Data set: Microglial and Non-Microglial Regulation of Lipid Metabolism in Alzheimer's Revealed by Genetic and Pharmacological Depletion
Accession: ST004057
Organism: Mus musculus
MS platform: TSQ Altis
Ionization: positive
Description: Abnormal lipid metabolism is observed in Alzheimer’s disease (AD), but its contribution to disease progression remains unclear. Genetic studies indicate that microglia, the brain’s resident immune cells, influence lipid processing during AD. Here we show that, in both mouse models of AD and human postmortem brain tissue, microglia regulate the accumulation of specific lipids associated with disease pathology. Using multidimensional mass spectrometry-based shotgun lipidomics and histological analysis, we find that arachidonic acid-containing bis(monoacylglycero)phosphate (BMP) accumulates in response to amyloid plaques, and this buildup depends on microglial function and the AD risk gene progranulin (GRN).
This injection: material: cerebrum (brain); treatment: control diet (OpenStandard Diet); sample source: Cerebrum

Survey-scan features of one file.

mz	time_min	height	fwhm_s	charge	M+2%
769.0	0.04	3.6e4	4	-	-
791.5	0.05	4.0e4	8	-	-
715.4	0.05	3.3e4	4	-	-
686.2	0.05	3.3e4	13	-	-
713.2	0.07	5.2e4	3	-	-
772.1	0.07	3.2e4	4	-	-
799.2	0.07	2.1e4	7	-	-
581.6	0.09	6.3e4	4	-	-
662.7	0.09	4.5e4	8	-	-
614.8	0.10	2.6e5	5	-	-
617.3	0.10	6.8e4	9	-	-
486.0	0.10	4.4e4	10	-	-
716.8	0.10	2.9e4	11	-	-
513.4	0.11	2.1e5	6	-	-
492.8	0.11	1.0e5	10	-	-
504.4	0.11	6.3e4	5	-	-
648.7	0.11	5.9e4	5	-	-
488.4	0.11	4.8e4	5	-	-
705.2	0.12	5.6e4	5	-	-
608.3	0.12	4.3e4	3	-	-
503.5	0.12	4.2e4	10	-	-
745.9	0.12	1.6e4	9	-	-
707.8	0.14	2.5e4	7	-	-
548.5	0.15	9.3e4	7	-	-
493.6	0.15	6.7e4	10	-	-
664.6	0.16	3.9e4	4	-	-
695.7	0.16	3.9e4	5	-	-
799.6	0.16	2.9e4	15	-	-
527.6	0.17	1.3e5	6	-	-
636.9	0.17	5.8e4	9	-	-
624.6	0.19	8.6e4	7	-	-
510.6	0.19	4.3e4	8	-	-
685.8	0.19	3.2e4	8	-	-
743.8	0.19	2.6e4	4	-	-
644.3	0.19	1.8e4	4	-	-
559.5	0.20	3.6e4	4	-	-
742.1	0.20	2.8e4	6	-	-
669.6	0.21	7.4e4	8	-	-
598.5	0.21	6.7e4	4	-	-
668.8	0.21	5.3e4	11	-	-
539.8	0.21	4.0e4	4	-	-
846.1	0.21	2.6e4	6	-	-
798.8	0.21	2.2e4	6	-	-
518.9	0.22	8.0e4	5	-	-
625.5	0.22	6.9e4	8	-	-
531.9	0.22	4.6e4	4	-	-
558.5	0.22	4.1e4	7	-	-
657.8	0.23	3.5e4	5	-	-
822.8	0.23	3.2e4	7	-	-
